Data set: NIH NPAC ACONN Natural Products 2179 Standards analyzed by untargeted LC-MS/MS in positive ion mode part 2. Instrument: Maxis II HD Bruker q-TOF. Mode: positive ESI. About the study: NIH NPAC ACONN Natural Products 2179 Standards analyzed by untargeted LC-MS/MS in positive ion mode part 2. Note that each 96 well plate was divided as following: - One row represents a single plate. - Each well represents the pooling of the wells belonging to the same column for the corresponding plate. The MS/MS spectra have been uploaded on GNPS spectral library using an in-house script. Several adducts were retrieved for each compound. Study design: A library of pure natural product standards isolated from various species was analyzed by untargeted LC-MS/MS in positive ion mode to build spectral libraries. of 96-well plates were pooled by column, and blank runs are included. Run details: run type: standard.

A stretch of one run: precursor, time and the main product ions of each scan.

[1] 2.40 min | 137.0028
Tall (>40%): 86.993 / 95.009 / 95.999 / 104.014 | Medium (10-40%): 77.987 / 86.003 / 116.006 | Short (<10%): 76.996 / 87.930 / 87.999 / 97.002 / 108.011 / 125.010

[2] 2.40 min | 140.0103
Tall (>40%): 97.008 / 99.004 / 124.965 | Medium (10-40%): 71.006 / 78.997 / 79.015 / 80.990 / 88.991 / 94.964 / 98.006 / 101.991 / 109.011 / 110.010 / 122.989 / 125.974 / 126.981 / 126.999 | Short (<10%): 76.926

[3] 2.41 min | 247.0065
Tall (>40%): 143.013 / 159.007 / 171.906 / 186.929 / 187.002 | Medium (10-40%): 90.905 / 125.002 / 141.000 / 143.984 / 153.894 / 168.917 / 168.992 / 189.915 | Short (<10%): 97.007 / 99.004 / 108.914 / 125.975 / 204.940

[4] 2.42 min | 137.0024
Tall (>40%): 86.992 / 95.009 / 95.999 / 104.015 | Medium (10-40%): 76.999 / 77.988 / 86.002 / 87.998 / 116.007 | Short (<10%): 87.928 / 97.005 / 118.996

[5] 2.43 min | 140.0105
Tall (>40%): 97.007 / 99.005 / 124.972 | Medium (10-40%): 78.996 / 80.988 / 88.992 / 92.995 / 102.998 / 104.961 / 106.959 / 108.985 / 115.007 / 119.014

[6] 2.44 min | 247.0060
Tall (>40%): 143.012 / 159.008 / 171.905 / 186.928 / 187.002 | Medium (10-40%): 90.904 / 125.001 / 140.994 / 143.984 / 153.894 / 168.919 / 168.992 / 189.916 | Short (<10%): 99.005 / 108.914 / 109.979 / 126.923 / 173.901

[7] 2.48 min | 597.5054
Tall (>40%): 528.498 | Medium (10-40%): 136.977 / 154.987 / 250.913 / 451.496 / 498.488 / 519.492 / 528.997 / 529.507 / 537.502 | Short (<10%): 170.959 / 265.957 / 400.998 / 528.434 / 529.993 / 545.482 / 545.959 / 575.995

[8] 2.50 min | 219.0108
Tall (>40%): 143.983 / 159.008 | Medium (10-40%): 140.996 / 219.013 | Short (<10%): 115.052 / 117.017 / 125.973 / 128.997 / 134.952 / 141.986 / 145.980 / 158.967 / 169.038

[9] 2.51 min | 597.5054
Tall (>40%): 528.502 | Medium (10-40%): 136.974 / 154.987 / 507.494 / 519.492 / 529.000 / 537.507 | Short (<10%): 172.984 / 265.959 / 382.916 / 395.471 / 404.490 / 498.506 / 519.994 / 529.491 / 538.000 / 545.498 / 545.963

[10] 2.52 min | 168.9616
Tall (>40%): 101.005 / 103.000 / 109.010 / 110.009 | Medium (10-40%): 70.082 / 88.022 / 98.014 / 99.019 / 100.006 / 108.014 / 108.913 / 125.914 / 131.011 / 137.015 / 138.021 / 142.875 / 150.953 / 151.965

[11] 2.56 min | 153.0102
Tall (>40%): 78.995 / 97.007 / 101.014 | Medium (10-40%): 74.928 / 90.949 / 104.996 / 108.989 / 109.009 / 110.021 / 114.005 / 120.965 / 122.966 / 123.006 / 123.967 / 125.957 / 132.018 / 140.980 / 141.994

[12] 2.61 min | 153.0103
Tall (>40%): 97.008 / 141.017 | Medium (10-40%): 78.996 / 79.021 / 90.948 / 93.017 / 104.995 / 109.010 / 123.012 / 138.966 / 140.979 / 141.987 | Short (<10%): 100.996 / 101.017 / 108.993 / 110.017 / 117.007 / 118.017

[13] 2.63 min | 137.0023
Tall (>40%): 86.992 / 95.010 / 95.998 / 104.015 | Medium (10-40%): 77.986 / 86.002 | Short (<10%): 76.998 / 80.010 / 85.980 / 87.998 / 97.007 / 102.956 / 116.006 / 120.964 / 125.012

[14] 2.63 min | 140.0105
Tall (>40%): 97.008 | Medium (10-40%): 78.998 / 80.991 / 99.002 / 104.978 / 110.014 / 120.990 / 124.965 / 125.974 | Short (<10%): 88.990 / 106.963 / 109.944 / 118.994 / 122.956 / 125.001 / 126.981

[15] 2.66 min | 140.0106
Tall (>40%): 97.008 | Medium (10-40%): 78.993 / 86.991 / 88.992 / 95.008 / 99.005 / 106.953 / 119.017 / 122.973 / 124.968 / 126.981 / 127.980 / 137.919 / 137.951

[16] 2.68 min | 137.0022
Tall (>40%): 86.003 / 86.992 / 95.009 / 95.999 | Medium (10-40%): 77.986 / 97.002 / 104.014 / 116.005 | Short (<10%): 76.998 / 78.989 / 87.927 / 87.996 / 99.005 / 100.990 / 125.013

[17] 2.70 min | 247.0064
Tall (>40%): 143.012 / 143.984 / 159.007 / 171.905 / 186.929 / 187.003 | Medium (10-40%): 90.904 / 99.005 / 108.916 / 125.003 / 140.995 / 153.896 / 168.917 / 168.990 / 189.914 / 204.942 | Short (<10%): 125.971 / 173.904

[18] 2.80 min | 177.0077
Tall (>40%): 95.009 / 104.015 | Medium (10-40%): 86.002 / 86.999 / 96.007 / 97.005 / 116.007 / 117.004 / 118.002 / 125.011 / 146.008 | Short (<10%): 76.997 / 87.996 / 105.011 / 107.001 / 108.995 / 126.011 / 147.005

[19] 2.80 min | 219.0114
Tall (>40%): 143.984 / 159.008 | Medium (10-40%): 140.997 / 219.011 | Short (<10%): 80.994 / 91.098 / 98.998 / 125.976 / 136.937 / 145.985 / 152.967 / 158.954 / 161.004 / 162.000

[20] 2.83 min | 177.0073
Tall (>40%): 86.003 / 95.009 / 104.014 | Medium (10-40%): 87.001 / 96.005 / 97.004 / 105.013 / 116.006 / 117.003 | Short (<10%): 76.998 / 77.989 / 108.995 / 118.001 / 125.013 / 126.007 / 137.999 / 146.009 / 147.008

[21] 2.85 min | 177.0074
Tall (>40%): 86.002 / 95.009 | Medium (10-40%): 86.993 / 96.005 / 97.004 / 104.014 / 116.005 / 147.006 | Short (<10%): 76.998 / 77.988 / 87.989 / 105.014 / 105.054 / 108.000 / 117.003 / 118.002 / 125.011 / 126.010

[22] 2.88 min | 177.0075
Tall (>40%): 95.009 | Medium (10-40%): 86.003 / 86.995 / 96.006 / 97.003 / 104.014 / 105.014 / 116.005 / 117.004 / 117.999 / 125.011 | Short (<10%): 76.999 / 87.999 / 126.009 / 146.009 / 147.007

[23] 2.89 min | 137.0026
Tall (>40%): 86.004 / 86.993 / 95.009 / 95.998 / 104.014 | Medium (10-40%): 77.986 / 97.003 / 99.007 / 116.006 | Short (<10%): 76.993 / 78.989 / 87.997 / 109.986 / 118.949 / 125.007

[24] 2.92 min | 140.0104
Tall (>40%): 97.007 / 99.003 | Medium (10-40%): 78.995 / 80.990 / 98.911 / 98.989 / 108.966 / 110.012 / 123.979 / 124.963 / 125.111 / 125.973 | Short (<10%): 90.987 / 110.931 / 122.984 / 124.999 / 126.979

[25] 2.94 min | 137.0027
Tall (>40%): 86.992 / 95.009 / 95.999 / 104.015 | Medium (10-40%): 77.987 / 86.003 | Short (<10%): 78.995 / 97.004 / 116.007 / 125.014

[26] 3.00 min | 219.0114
Tall (>40%): 143.985 / 159.008 | Medium (10-40%): 140.998 | Short (<10%): 125.973 / 145.989 / 152.973 / 161.995 / 163.992 / 219.012

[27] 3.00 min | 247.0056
Tall (>40%): 143.012 / 143.985 / 159.008 / 168.917 / 171.905 / 186.930 / 187.003 | Medium (10-40%): 108.915 / 125.003 / 140.998 / 153.895 / 168.992 / 171.981 / 189.917 / 204.940 | Short (<10%): 90.900 / 109.978 / 125.973

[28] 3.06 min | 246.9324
Tall (>40%): 90.903 / 143.012 / 153.895 / 159.008 / 168.918 / 171.906 / 186.928 / 187.002 | Medium (10-40%): 125.003 / 140.998 / 143.982 / 168.987 | Short (<10%): 97.009 / 108.914 / 125.977 / 126.924 / 171.980 / 189.917

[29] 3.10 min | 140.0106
Tall (>40%): 80.991 / 88.000 / 97.009 / 97.999 / 106.010 / 124.964 | Medium (10-40%): 95.998 / 99.002 / 104.960 / 106.955 / 117.015 / 120.024 / 124.999

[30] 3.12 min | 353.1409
Tall (>40%): 217.087 | Medium (10-40%): 123.044 / 174.069 / 202.064 / 216.078 / 218.090 / 231.102 / 353.141 | Short (<10%): 146.070 / 163.077 / 189.054 / 201.053

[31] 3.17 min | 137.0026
Tall (>40%): 86.992 / 95.009 / 95.999 / 104.015 | Medium (10-40%): 77.988 / 86.003 / 116.005 | Short (<10%): 76.999 / 87.995 / 97.003 / 102.955

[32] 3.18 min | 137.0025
Tall (>40%): 86.992 / 95.009 / 95.999 / 104.015 | Medium (10-40%): 77.986 / 86.001 / 116.006 | Short (<10%): 74.012 / 78.993 / 87.930 / 87.993 / 91.983 / 100.983 / 118.947

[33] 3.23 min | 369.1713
Tall (>40%): 201.093 / 230.974 / 233.117 / 369.175 | Medium (10-40%): 105.071 / 137.015 / 163.041 / 165.057 / 173.098 / 188.965 / 190.963 / 217.085 / 232.959 / 247.132 / 248.962 / 260.043 / 295.060 / 313.070

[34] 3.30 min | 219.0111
Tall (>40%): 143.985 / 159.008 | Medium (10-40%): 98.984 / 134.960 / 219.013 | Short (<10%): 79.025 / 80.993 / 107.961 / 116.004 / 118.945 / 140.998 / 142.977 / 145.962 / 152.959 / 158.964 / 163.073 / 179.011 / 195.923

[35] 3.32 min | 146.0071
Tall (>40%): 95.008 / 104.014 | Medium (10-40%): 77.989 / 86.992 / 90.950 / 96.005 / 108.960 / 116.007 / 116.910 / 135.929 | Short (<10%): 71.922 / 85.999 / 87.929 / 100.948 / 106.909 / 121.967 / 125.011 / 130.085

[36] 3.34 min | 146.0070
Tall (>40%): 86.003 / 86.992 / 95.009 / 95.998 | Medium (10-40%): 71.933 / 79.019 / 87.998 / 88.924 / 90.944 / 99.007 / 99.967 / 100.007 / 103.985 / 104.013 / 106.925 / 116.007 / 134.919 / 136.960

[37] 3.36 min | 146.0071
Tall (>40%): 95.009 / 96.000 | Medium (10-40%): 72.936 / 73.035 / 78.014 / 80.010 / 86.002 / 86.993 / 87.998 / 88.968 / 100.994 / 102.954 / 103.999 / 104.014 / 105.009 / 116.010 / 124.981 / 129.007

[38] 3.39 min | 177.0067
Tall (>40%): 95.009 | Medium (10-40%): 86.003 / 87.001 / 96.008 / 97.004 / 104.015 / 116.006 / 117.004 / 118.000 | Short (<10%): 78.985 / 87.997 / 91.057 / 105.011 / 113.024 / 125.011 / 126.010 / 146.008 / 147.007

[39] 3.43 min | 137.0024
Tall (>40%): 86.003 / 86.992 / 95.010 / 95.999 / 104.015 | Medium (10-40%): 76.995 / 77.985 / 97.003 | Short (<10%): 69.988 / 87.927 / 87.992 / 107.000 / 116.008 / 120.967 / 125.011

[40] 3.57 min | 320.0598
Tall (>40%): 269.059 | Medium (10-40%): 84.958 / 90.989 / 102.955 / 120.981 / 125.009 / 159.020 / 184.983 / 187.010 / 189.037 / 195.003 / 200.009 / 232.023 / 241.029 / 251.168 / 253.021 / 260.057 / 295.029

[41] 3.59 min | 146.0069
Tall (>40%): 86.992 / 95.010 / 95.999 / 104.016 | Medium (10-40%): 76.997 / 77.986 / 85.987 / 86.003 / 87.928 / 94.119 / 99.007 / 116.967 / 134.930

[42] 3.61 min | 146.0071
Tall (>40%): 86.992 / 95.008 / 95.998 / 104.015 | Medium (10-40%): 69.989 / 76.987 / 77.989 / 90.951 / 96.997 / 108.960 / 128.951 | Short (<10%): 86.000 / 87.929 / 88.970 / 94.889 / 102.952 / 116.009

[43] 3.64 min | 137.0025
Tall (>40%): 86.993 / 95.010 / 95.999 / 104.014 | Medium (10-40%): 77.986 / 86.001 / 97.002 / 116.007 | Short (<10%): 69.986 / 76.988 / 79.019 / 87.998 / 90.027 / 96.958 / 105.005 / 107.008 / 108.010 / 118.948

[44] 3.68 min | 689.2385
Tall (>40%): 353.139 | Medium (10-40%): 297.077 / 354.142 | Short (<10%): 267.066 / 298.074

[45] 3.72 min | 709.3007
Tall (>40%): 153.056 / 285.077 / 353.139 / 409.127 / 421.129 / 477.192 / 653.241 | Medium (10-40%): 135.044 / 137.059 / 165.056 / 221.119 / 257.079 / 297.076 / 299.092 / 301.106 / 313.107 / 351.123 / 354.140

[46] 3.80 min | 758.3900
Tall (>40%): 303.124 / 371.186 | Medium (10-40%): 123.044 / 167.071 / 181.088 / 235.133 / 315.123 / 372.189 | Short (<10%): 149.061 / 193.087 / 301.107 / 304.128

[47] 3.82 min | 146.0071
Tall (>40%): 86.994 | Medium (10-40%): 76.997 / 77.987 / 86.003 / 95.010 / 95.989 / 104.014 / 106.999 / 108.960 / 116.983 / 117.975 / 125.010 | Short (<10%): 102.953 / 120.965

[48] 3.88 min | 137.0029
Tall (>40%): 86.003 / 86.992 / 95.010 / 95.997 | Medium (10-40%): 77.989 / 86.973 / 97.000 / 104.016 / 107.003 / 116.007 | Short (<10%): 76.999 / 87.924 / 88.994 / 96.917 / 104.984 / 108.010 / 125.015

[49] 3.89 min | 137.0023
Tall (>40%): 86.992 / 95.009 / 95.999 / 104.015 | Medium (10-40%): 77.986 / 86.001 / 116.005 | Short (<10%): 76.987 / 77.001 / 78.996 / 97.005 / 102.953 / 106.010 / 108.014 / 108.995 / 109.989 / 113.020 / 125.013

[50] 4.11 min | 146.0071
Tall (>40%): 86.993 / 95.009 | Medium (10-40%): 95.997 / 104.015 / 118.001 / 128.951

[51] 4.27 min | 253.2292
Tall (>40%): 253.229 | Medium (10-40%): 71.063 / 170.919 | Short (<10%): 82.068 / 116.970 / 122.062 / 125.093 / 158.996 / 172.916 / 173.870 / 175.910 / 182.194 / 192.922 / 207.946 / 225.190

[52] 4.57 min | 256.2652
Tall (>40%): 256.263 | Medium (10-40%): 83.087 / 102.093 | Short (<10%): 81.068 / 93.066 / 100.076 / 116.970 / 118.966 / 120.941 / 123.080 / 136.118 / 149.950 / 153.995 / 164.972 / 166.988 / 192.922 / 193.100 / 195.923

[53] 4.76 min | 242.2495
Tall (>40%): 242.247 | Medium (10-40%): 171.001 | Short (<10%): 84.954 / 200.006 / 224.235

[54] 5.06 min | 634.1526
Tall (>40%): 634.152 | Short (<10%): 105.036 / 111.087 / 122.060 / 156.949 / 213.075 / 223.065 / 225.051 / 245.070 / 286.019 / 287.013 / 325.928 / 359.065 / 380.112 / 393.297 / 480.206 / 502.335 / 624.791

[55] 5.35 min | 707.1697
Tall (>40%): 707.171 | Short (<10%): 223.066 / 224.066 / 225.051 / 227.042 / 285.019 / 287.004 / 300.064 / 301.056 / 357.070 / 371.170 / 374.091 / 375.097

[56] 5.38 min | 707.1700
Tall (>40%): 707.173 | Short (<10%): 154.061 / 160.949 / 175.959 / 184.888 / 224.067 / 265.023 / 299.049 / 310.834 / 358.064 / 371.097 / 375.097 / 389.170 / 398.151 / 492.398 / 518.996 / 532.066 / 705.629

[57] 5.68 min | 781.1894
Tall (>40%): 781.192 | Short (<10%): 117.965 / 167.058 / 208.993 / 225.048 / 226.064 / 227.034 / 286.016 / 287.015 / 299.065 / 301.056 / 355.068 / 357.074 / 359.070 / 373.100 / 374.097 / 377.078 / 433.097

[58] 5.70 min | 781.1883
Tall (>40%): 781.192 | Short (<10%): 107.967 / 149.046 / 167.056 / 225.043 / 270.977 / 285.008 / 286.009 / 288.889 / 302.065 / 355.072 / 358.066 / 359.061 / 391.158 / 444.705 / 449.753 / 669.419 / 725.418

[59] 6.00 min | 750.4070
Tall (>40%): 709.383 | Medium (10-40%): 693.351 / 710.384 / 711.385 | Short (<10%): 694.367 / 695.349

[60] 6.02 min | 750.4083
Tall (>40%): 709.383 | Medium (10-40%): 693.352 / 710.387 / 711.385 | Short (<10%): 331.145 / 694.356 / 695.357

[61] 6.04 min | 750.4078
Tall (>40%): 709.383 | Medium (10-40%): 693.350 / 710.387 / 711.380 | Short (<10%): 333.069 / 387.205 / 694.358

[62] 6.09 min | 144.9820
Tall (>40%): 121.967 | Medium (10-40%): 131.962 | Short (<10%): 89.080 / 98.950 / 122.972

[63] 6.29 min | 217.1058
Tall (>40%): 217.107 | Medium (10-40%): 94.900 / 148.982 / 157.963 | Short (<10%): 80.945 / 80.992 / 82.941 / 163.966

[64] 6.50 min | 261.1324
Tall (>40%): 261.132 | Medium (10-40%): 113.870 / 115.966 / 194.010 | Short (<10%): 74.935 / 102.944 / 105.069 / 122.062 / 133.063 / 140.934 / 189.097 / 192.874 / 213.883 / 228.898 / 238.877 / 246.086 / 247.158 / 252.912

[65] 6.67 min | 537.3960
Tall (>40%): 537.396 | Medium (10-40%): 282.280 | Short (<10%): 73.042 / 80.947 / 95.014 / 156.076 / 162.055 / 193.091 / 216.922 / 249.091 / 281.281 / 287.843 / 299.309 / 320.266 / 332.955 / 337.790 / 337.812 / 481.216

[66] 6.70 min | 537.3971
Tall (>40%): 537.399 | Medium (10-40%): 282.279 | Short (<10%): 80.939 / 82.945 / 90.975 / 192.950 / 213.009 / 230.988 / 242.847 / 281.295 / 282.212 / 283.272 / 299.301 / 301.005 / 310.326 / 334.140 / 445.815 / 477.021

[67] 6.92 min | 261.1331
Tall (>40%): 261.131 | Medium (10-40%): 171.000 | Short (<10%): 107.967 / 116.973 / 128.058 / 132.059 / 133.061 / 154.968 / 164.109 / 174.990 / 189.012 / 190.985 / 191.103 / 196.977 / 204.087 / 214.987 / 228.902 / 239.877

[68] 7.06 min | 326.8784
Tall (>40%): 90.976 | Medium (10-40%): 74.936 / 106.073 / 186.224 / 190.900 / 190.970 / 191.029 / 197.079 / 228.894 / 231.207 / 233.898 / 237.114 / 241.828 / 281.896 | Short (<10%): 196.167 / 230.854 / 234.901 / 258.887

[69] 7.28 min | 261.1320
Tall (>40%): 261.131 | Medium (10-40%): 170.995 | Short (<10%): 74.936 / 92.950 / 131.088 / 132.056 / 135.103 / 154.949 / 156.963 / 161.058 / 161.100 / 164.107 / 176.062 / 180.997 / 189.090 / 202.996 / 215.893 / 228.888

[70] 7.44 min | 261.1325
Tall (>40%): 261.131 | Medium (10-40%): 175.116 / 245.158 | Short (<10%): 79.057 / 103.055 / 128.051 / 131.051 / 147.081 / 161.099 / 170.999 / 176.001 / 182.950 / 188.119 / 194.018 / 204.106 / 214.982 / 228.892 / 257.883

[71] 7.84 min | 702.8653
Tall (>40%): 90.977 / 158.965 / 226.953 | Medium (10-40%): 294.937 / 362.924 / 430.914 | Short (<10%): 132.003 / 158.932 / 199.098 / 203.055 / 226.926 / 242.927 / 282.895 / 401.142 / 479.794 / 484.781 / 501.286 / 686.429

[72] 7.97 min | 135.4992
Tall (>40%): 86.993 / 95.009 / 104.016 | Medium (10-40%): 86.001 / 90.949 / 95.997 / 97.009 / 100.941 / 108.959 / 126.975 | Short (<10%): 72.931 / 77.987 / 86.883 / 87.906 / 89.961 / 106.928 / 118.926 / 130.964

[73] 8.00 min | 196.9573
Tall (>40%): 134.958 | Medium (10-40%): 71.956 / 72.934 / 87.905 / 90.948 / 91.949 / 95.012 / 95.050 / 96.010 / 100.944 / 105.919 / 108.953 / 109.006 / 136.959 / 152.967 / 162.920 / 168.992 / 180.965

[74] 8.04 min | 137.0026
Tall (>40%): 86.993 / 95.009 / 95.998 / 104.015 | Medium (10-40%): 77.988 / 86.002 / 87.998 / 116.007 | Short (<10%): 87.929 / 97.002 / 99.005 / 102.955 / 118.948 / 125.011
